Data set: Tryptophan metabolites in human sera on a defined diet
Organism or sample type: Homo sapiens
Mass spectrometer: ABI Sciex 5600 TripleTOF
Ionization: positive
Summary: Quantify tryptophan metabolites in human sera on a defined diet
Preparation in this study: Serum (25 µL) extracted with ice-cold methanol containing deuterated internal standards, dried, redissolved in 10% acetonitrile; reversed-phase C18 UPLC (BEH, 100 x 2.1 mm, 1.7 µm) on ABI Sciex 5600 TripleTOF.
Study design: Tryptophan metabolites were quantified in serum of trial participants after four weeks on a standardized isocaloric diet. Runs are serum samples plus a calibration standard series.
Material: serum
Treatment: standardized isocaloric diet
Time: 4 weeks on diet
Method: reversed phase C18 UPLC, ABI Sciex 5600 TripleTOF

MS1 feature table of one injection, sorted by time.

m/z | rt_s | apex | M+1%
209.101 | 299 | 4.5e2 | -
187.115 | 306 | 8.2e2 | -
149.037 | 313 | 3.9e2 | -
205.108 | 327 | 3.9e2 | -
170.135 | 336 | 3.3e3 | -
142.136 | 336 | 8.0e2 | -
153.107 | 336 | 7.9e2 | -
98.969 | 336 | 6.4e2 | -
352.353 | 336 | 5.7e2 | -
135.093 | 336 | 5.2e2 | -
313.181 | 336 | 3.8e2 | -
120.091 | 359 | 5.6e2 | -
236.964 | 359 | 3.8e2 | -
194.135 | 366 | 9.4e2 | -
172.151 | 368 | 2.2e3 | -
155.123 | 368 | 1.2e3 | -
195.140 | 368 | 5.9e2 | -
130.063 | 368 | 5.5e2 | -
110.070 | 368 | 5.1e2 | -
109.111 | 368 | 5.1e2 | -
126.976 | 368 | 4.6e2 | -
114.100 | 368 | 4.5e2 | -
201.133 | 370 | 1.1e3 | 21
186.240 | 370 | 7.0e2 | -
130.076 | 380 | 5.2e2 | -
218.047 | 380 | 4.2e2 | -
239.115 | 382 | 7.1e2 | -
241.131 | 393 | 1.9e3 | -
303.207 | 396 | 7.1e2 | -
186.077 | 398 | 9.6e2 | -
236.194 | 398 | 5.4e2 | -
190.953 | 398 | 4.0e2 | -
239.117 | 403 | 9.6e2 | 12
217.129 | 403 | 5.7e2 | -
143.973 | 403 | 5.3e2 | -
353.356 | 403 | 4.2e2 | -
184.152 | 412 | 1.0e3 | -
158.977 | 419 | 2.8e3 | 14
96.969 | 419 | 2.5e3 | -
273.199 | 419 | 1.8e3 | 18
112.965 | 419 | 1.4e3 | -
124.976 | 419 | 1.1e3 | -
352.354 | 419 | 9.5e2 | -
195.934 | 419 | 7.2e2 | -
115.974 | 419 | 6.6e2 | -
122.107 | 419 | 6.0e2 | -
335.164 | 419 | 5.9e2 | -
391.328 | 419 | 5.8e2 | -
229.165 | 419 | 5.0e2 | -
313.180 | 419 | 4.8e2 | -
251.214 | 419 | 4.1e2 | -
353.358 | 419 | 4.0e2 | -
305.193 | 419 | 3.7e2 | -
113.972 | 428 | 6.5e2 | -
195.932 | 428 | 5.9e2 | -
149.037 | 428 | 5.1e2 | -
220.136 | 428 | 4.9e2 | -
100.965 | 428 | 4.5e2 | -
97.974 | 428 | 4.4e2 | -
186.976 | 428 | 4.4e2 | -
199.118 | 428 | 4.0e2 | -
185.134 | 439 | 8.8e2 | 12
171.119 | 446 | 6.8e2 | -
125.107 | 446 | 5.1e2 | -
255.149 | 451 | 2.0e3 | -
215.150 | 451 | 1.9e3 | 17
129.065 | 451 | 4.3e2 | -
300.178 | 455 | 5.9e2 | -
126.971 | 455 | 5.7e2 | -
195.932 | 455 | 5.4e2 | -
124.098 | 455 | 5.0e2 | -
123.065 | 455 | 4.1e2 | -
173.095 | 455 | 4.1e2 | -
257.162 | 455 | 4.0e2 | -
273.199 | 460 | 3.5e3 | -
169.103 | 460 | 5.2e2 | -
124.976 | 478 | 1.3e3 | -
126.974 | 478 | 9.0e2 | -
239.115 | 478 | 8.9e2 | -
135.129 | 478 | 5.9e2 | -
128.962 | 478 | 4.9e2 | -
236.192 | 478 | 4.4e2 | -
383.341 | 478 | 4.2e2 | -
313.180 | 488 | 5.1e2 | -
97.972 | 499 | 5.2e2 | -
279.127 | 499 | 3.7e2 | -
331.250 | 511 | 6.0e2 | -
229.168 | 520 | 3.5e4 | 20
269.166 | 520 | 2.7e4 | 20
300.099 | 520 | 4.0e3 | -
171.118 | 520 | 2.7e3 | -
247.181 | 520 | 2.6e3 | -
125.107 | 520 | 1.4e3 | -
285.135 | 520 | 1.1e3 | -
303.108 | 520 | 8.4e2 | -
211.155 | 520 | 6.0e2 | -
341.131 | 520 | 5.6e2 | -
313.198 | 520 | 4.8e2 | -
249.185 | 527 | 1.7e3 | -
130.978 | 527 | 1.4e3 | -
186.077 | 527 | 9.5e2 | -
391.331 | 527 | 7.4e2 | -
113.973 | 527 | 6.9e2 | -
100.964 | 527 | 5.7e2 | -
117.970 | 527 | 4.6e2 | -
193.143 | 527 | 4.5e2 | -
97.962 | 527 | 4.5e2 | -
136.074 | 527 | 4.3e2 | -
353.358 | 527 | 3.9e2 | -
118.096 | 527 | 3.9e2 | -
158.977 | 529 | 1.7e3 | -
195.932 | 531 | 4.6e2 | -
239.115 | 531 | 3.9e2 | -
98.969 | 536 | 6.5e2 | -
335.165 | 541 | 6.6e2 | -
149.038 | 541 | 4.2e2 | -
205.107 | 541 | 4.0e2 | -
190.953 | 541 | 3.9e2 | -
200.185 | 543 | 4.2e2 | -
222.170 | 545 | 9.0e2 | 22
122.107 | 550 | 6.6e2 | -
217.128 | 550 | 4.9e2 | -
186.975 | 550 | 4.5e2 | -
212.187 | 559 | 3.0e3 | -
252.184 | 559 | 1.5e3 | -
295.185 | 559 | 7.0e2 | -
124.976 | 559 | 6.6e2 | -
126.975 | 559 | 4.8e2 | -
352.353 | 559 | 4.0e2 | -
369.394 | 559 | 3.9e2 | 32
128.963 | 559 | 3.8e2 | -
315.213 | 566 | 4.6e2 | -
261.199 | 580 | 4.3e2 | -
327.215 | 593 | 1.3e3 | 37
243.185 | 593 | 1.1e3 | -
283.182 | 593 | 9.4e2 | -
287.217 | 593 | 8.6e2 | -
214.203 | 596 | 6.9e2 | -
185.135 | 600 | 4.6e2 | -
145.943 | 600 | 3.9e2 | -
130.978 | 603 | 9.9e2 | -
391.331 | 603 | 5.0e2 | 38
117.945 | 616 | 6.7e2 | -
217.129 | 616 | 6.4e2 | -
100.965 | 616 | 5.4e2 | -
153.143 | 616 | 4.9e2 | -
187.078 | 616 | 4.4e2 | -
195.932 | 616 | 3.8e2 | -
113.972 | 616 | 3.7e2 | -
126.975 | 619 | 3.9e2 | -
213.169 | 626 | 1.0e3 | -
226.205 | 628 | 3.0e3 | -
236.188 | 628 | 1.8e3 | 16
266.203 | 628 | 1.6e3 | -
214.203 | 628 | 1.3e3 | 12
197.174 | 628 | 4.1e2 | -
186.974 | 628 | 4.1e2 | -
257.202 | 649 | 6.5e4 | -
298.205 | 649 | 1.6e4 | -
171.118 | 649 | 5.2e3 | -
313.175 | 649 | 2.2e3 | -
239.189 | 649 | 1.8e3 | -
125.107 | 649 | 1.7e3 | -
221.177 | 649 | 5.4e2 | -
223.120 | 656 | 7.0e2 | -
181.104 | 656 | 6.9e2 | -
257.203 | 672 | 1.3e3 | -
297.200 | 672 | 1.1e3 | -
242.310 | 676 | 7.0e2 | -
283.183 | 679 | 4.7e2 | -
124.097 | 679 | 3.8e2 | -
158.977 | 683 | 1.8e3 | -
335.164 | 683 | 1.1e3 | -
117.945 | 683 | 1.0e3 | -
112.965 | 683 | 1.0e3 | -
124.975 | 683 | 8.6e2 | -
310.272 | 683 | 8.4e2 | -
122.107 | 683 | 8.1e2 | -
98.969 | 683 | 7.3e2 | -
352.353 | 683 | 6.8e2 | -
145.943 | 683 | 6.6e2 | -
341.131 | 683 | 6.4e2 | -
173.096 | 683 | 5.9e2 | -
217.128 | 683 | 5.7e2 | -
126.974 | 683 | 5.5e2 | -
89.946 | 683 | 5.4e2 | -
195.123 | 683 | 5.1e2 | -
313.179 | 683 | 5.0e2 | -
80.055 | 683 | 4.8e2 | -
237.134 | 683 | 4.4e2 | -
401.263 | 692 | 4.2e2 | -
441.262 | 692 | 4.0e2 | -
240.221 | 695 | 1.1e3 | -
158.169 | 699 | 1.7e3 | -
355.250 | 704 | 1.4e4 | 23
250.205 | 704 | 6.7e3 | 18
228.220 | 704 | 5.5e3 | 17
315.252 | 704 | 5.2e3 | -
229.168 | 704 | 1.7e3 | -
211.190 | 704 | 8.0e2 | -
268.217 | 704 | 6.3e2 | -
193.178 | 704 | 5.9e2 | -
251.153 | 704 | 3.9e2 | -
383.248 | 704 | 3.9e2 | -
145.135 | 711 | 1.7e3 | -
257.099 | 711 | 1.6e3 | -
285.096 | 711 | 5.0e2 | -
311.218 | 713 | 8.4e3 | -
185.114 | 713 | 7.6e3 | -
271.220 | 713 | 3.5e3 | -
251.152 | 720 | 7.1e2 | -
455.279 | 725 | 9.8e2 | -
415.281 | 725 | 4.5e2 | -
367.340 | 727 | 6.1e2 | -
339.217 | 727 | 4.2e2 | -
258.128 | 727 | 3.7e2 | -
309.166 | 729 | 2.5e3 | -
271.219 | 729 | 1.5e3 | -
257.202 | 729 | 6.5e2 | -
236.192 | 729 | 6.2e2 | -
96.968 | 731 | 1.2e3 | -
112.965 | 731 | 1.0e3 | -
276.223 | 731 | 9.8e2 | -
343.324 | 731 | 9.5e2 | -
186.077 | 731 | 9.1e2 | -
478.383 | 731 | 8.5e2 | -
307.188 | 731 | 7.0e2 | -
130.977 | 731 | 6.7e2 | -
412.828 | 731 | 6.3e2 | -
395.379 | 731 | 6.2e2 | -
237.170 | 731 | 5.3e2 | -
399.819 | 731 | 5.1e2 | -
239.115 | 731 | 4.5e2 | -
136.125 | 731 | 4.3e2 | -
99.976 | 731 | 4.0e2 | -
223.121 | 731 | 4.0e2 | -
307.224 | 731 | 3.9e2 | -
117.945 | 731 | 3.9e2 | -
245.104 | 734 | 3.1e3 | -
149.037 | 734 | 1.7e3 | -
80.055 | 734 | 5.1e2 | -
389.323 | 736 | 1.4e3 | -
158.977 | 736 | 1.1e3 | 8
114.101 | 736 | 6.5e2 | -
237.134 | 736 | 4.7e2 | -
136.074 | 736 | 4.4e2 | -
60.048 | 738 | 1.4e3 | -
342.318 | 741 | 2.2e3 | 59
122.107 | 741 | 1.9e3 | -
350.294 | 741 | 1.4e3 | -
351.296 | 741 | 1.2e3 | -
124.976 | 741 | 1.0e3 | -
98.969 | 741 | 1.0e3 | -
367.214 | 741 | 7.0e2 | -
337.204 | 741 | 6.7e2 | -
217.127 | 741 | 6.4e2 | -
261.176 | 741 | 6.3e2 | -
311.184 | 741 | 6.2e2 | -
126.972 | 741 | 6.0e2 | -
124.097 | 741 | 5.9e2 | -
108.090 | 741 | 5.1e2 | -
184.092 | 741 | 4.7e2 | -
118.096 | 741 | 4.6e2 | -
100.964 | 741 | 4.5e2 | -
115.974 | 741 | 4.4e2 | -
371.360 | 741 | 4.3e2 | -
213.131 | 741 | 4.3e2 | -
430.428 | 741 | 4.1e2 | -
89.946 | 741 | 4.0e2 | -
239.262 | 741 | 3.9e2 | -
379.289 | 741 | 3.8e2 | -
145.943 | 741 | 3.7e2 | -
173.096 | 743 | 5.7e2 | -
229.169 | 745 | 3.5e3 | -
385.268 | 745 | 4.3e2 | -
257.096 | 745 | 3.9e2 | -
369.268 | 748 | 1.6e3 | -
329.270 | 748 | 6.0e2 | -
425.265 | 748 | 4.9e2 | -
264.223 | 750 | 9.8e2 | -
242.238 | 750 | 8.5e2 | -
469.296 | 752 | 9.8e2 | 31
276.224 | 752 | 5.6e2 | -
325.235 | 754 | 5.9e3 | -
285.238 | 754 | 4.6e3 | -
429.299 | 754 | 9.3e2 | 26
286.176 | 759 | 3.7e3 | -
351.028 | 761 | 1.6e3 | -
327.046 | 761 | 1.3e3 | -
329.043 | 761 | 1.2e3 | -
353.025 | 761 | 4.8e2 | -
311.219 | 766 | 1.6e3 | -
229.168 | 766 | 1.5e3 | -
251.155 | 766 | 1.2e3 | -
209.139 | 766 | 8.4e2 | -
379.289 | 766 | 6.7e2 | -
342.319 | 768 | 4.3e3 | 53
308.161 | 768 | 1.2e3 | -
287.180 | 768 | 1.1e3 | -
383.284 | 771 | 6.5e4 | -
257.203 | 771 | 8.6e2 | -
357.343 | 771 | 6.3e2 | -
356.394 | 775 | 3.7e3 | -
343.324 | 775 | 9.1e2 | 31
395.375 | 775 | 5.8e2 | -
184.092 | 775 | 4.5e2 | -
291.190 | 777 | 4.8e2 | -
239.188 | 780 | 1.3e3 | -
329.268 | 780 | 5.7e2 | -
257.257 | 780 | 3.8e2 | -
278.240 | 782 | 1.7e3 | -
339.254 | 782 | 1.4e3 | -
295.223 | 782 | 7.5e2 | -
475.347 | 782 | 4.3e2 | -
497.332 | 784 | 3.7e3 | 29
457.334 | 784 | 3.0e3 | 29
195.122 | 789 | 3.1e3 | 13
167.087 | 789 | 2.4e3 | 10
249.210 | 789 | 1.1e3 | -
334.349 | 789 | 5.4e2 | -
227.225 | 789 | 3.7e2 | -
111.126 | 791 | 4.0e2 | -
219.197 | 794 | 6.9e2 | -
186.204 | 794 | 6.2e2 | -
327.418 | 794 | 6.0e2 | -
398.810 | 794 | 5.9e2 | 75
337.205 | 794 | 4.5e2 | -
122.107 | 796 | 1.8e3 | 14
381.305 | 796 | 8.5e2 | -
150.142 | 796 | 5.9e2 | -
108.090 | 796 | 5.8e2 | -
478.386 | 796 | 5.3e2 | -
339.210 | 796 | 4.9e2 | -
357.306 | 796 | 4.8e2 | -
261.160 | 796 | 3.9e2 | -
149.074 | 798 | 6.2e2 | -
257.203 | 800 | 6.5e3 | -
468.364 | 800 | 5.5e3 | -
279.189 | 800 | 2.2e3 | 24
296.328 | 800 | 2.1e3 | 24
171.118 | 800 | 7.9e2 | -
223.135 | 800 | 6.0e2 | -
278.279 | 800 | 6.0e2 | -
239.190 | 800 | 5.9e2 | -
318.276 | 800 | 4.6e2 | -
221.176 | 800 | 4.5e2 | -
475.377 | 803 | 3.9e2 | -
275.193 | 805 | 1.2e3 | -
253.208 | 805 | 8.0e2 | -
429.424 | 807 | 1.1e3 | 45
292.258 | 807 | 5.8e2 | -
432.322 | 807 | 3.8e2 | -
331.302 | 810 | 2.1e3 | 24
455.426 | 810 | 4.2e2 | -
447.400 | 810 | 4.2e2 | 37
410.306 | 810 | 4.0e2 | -
255.260 | 810 | 3.9e2 | -
313.180 | 810 | 3.8e2 | -
357.321 | 812 | 1.2e3 | -
251.192 | 812 | 7.4e2 | -
211.134 | 812 | 7.2e2 | -
445.421 | 812 | 6.6e2 | -
445.387 | 812 | 6.3e2 | -
337.273 | 812 | 4.5e2 | -
371.364 | 812 | 4.2e2 | -
494.383 | 814 | 2.3e4 | 30
485.369 | 814 | 1.2e4 | -
307.298 | 814 | 4.1e3 | 24
415.281 | 814 | 9.2e2 | -
477.413 | 814 | 5.4e2 | -
451.321 | 814 | 5.2e2 | -
229.168 | 814 | 3.8e2 | -
453.335 | 814 | 3.7e2 | -
54.012 | 817 | 1.7e4 | -
411.320 | 817 | 2.8e3 | 30
483.364 | 821 | 7.9e2 | 49
334.348 | 821 | 6.5e2 | -
200.221 | 821 | 4.2e2 | -
255.222 | 821 | 3.9e2 | -
228.220 | 823 | 6.6e3 | 24
408.357 | 823 | 6.0e3 | 25
244.217 | 823 | 4.3e3 | 22
226.204 | 823 | 3.5e3 | -
221.199 | 823 | 2.9e3 | -
250.205 | 823 | 2.7e3 | 25
362.345 | 823 | 2.2e3 | 27
431.437 | 823 | 1.9e3 | 28
266.202 | 823 | 1.9e3 | -
211.191 | 823 | 1.8e3 | 26
227.189 | 823 | 1.6e3 | -
193.178 | 823 | 1.3e3 | -
209.176 | 823 | 1.3e3 | -
175.165 | 823 | 1.1e3 | -
281.279 | 823 | 1.1e3 | -
198.206 | 823 | 1.1e3 | -
191.163 | 823 | 1.0e3 | 22
318.275 | 823 | 9.9e2 | -
222.204 | 823 | 8.6e2 | -
461.348 | 823 | 8.5e2 | 66
412.827 | 823 | 8.5e2 | -
